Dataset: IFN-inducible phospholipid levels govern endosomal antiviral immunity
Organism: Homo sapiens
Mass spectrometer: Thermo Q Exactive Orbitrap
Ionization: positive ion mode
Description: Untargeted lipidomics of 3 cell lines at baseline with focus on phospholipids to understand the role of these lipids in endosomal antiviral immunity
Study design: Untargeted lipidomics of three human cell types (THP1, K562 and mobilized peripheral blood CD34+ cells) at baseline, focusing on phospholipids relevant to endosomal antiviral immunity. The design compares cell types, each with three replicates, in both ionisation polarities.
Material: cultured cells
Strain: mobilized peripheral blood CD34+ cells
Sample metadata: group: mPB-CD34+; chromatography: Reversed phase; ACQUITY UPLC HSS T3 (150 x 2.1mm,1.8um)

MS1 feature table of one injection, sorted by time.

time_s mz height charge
243 339.241 1.8e4 -
243 404.385 1.6e4 -
243 174.105 1.4e4 -
243 323.267 1.0e4 -
243 370.295 9.5e3 -
243 217.050 6.8e3 -
245 646.474 8.1e3 -
245 281.943 7.7e3 -
245 164.930 7.5e4 -
245 272.295 1.4e4 -
245 180.904 1.2e4 -
245 169.177 7.4e3 -
245 241.026 7.0e3 -
245 362.957 6.6e3 -
245 240.916 6.6e3 -
247 515.008 8.0e3 -
247 602.448 1.5e4 -
247 295.227 8.6e3 -
249 304.300 9.5e4 -
249 290.269 3.9e4 -
249 327.078 1.0e4 -
249 297.056 9.1e3 -
249 568.387 8.8e3 -
249 169.177 8.5e3 -
249 141.092 7.9e3 -
249 496.900 7.4e3 -
250 558.422 1.6e4 -
251 502.348 7.4e3 -
251 223.154 6.4e3 -
252 355.153 2.6e4 -
252 299.916 6.5e3 -
252 144.982 6.5e3 -
254 514.396 2.0e4 -
254 155.149 1.8e4 -
254 291.243 1.2e4 -
254 528.338 2.1e4 -
256 141.091 8.2e3 -
257 300.254 1.0e4 -
258 470.369 2.2e4 1
258 226.905 6.9e3 -
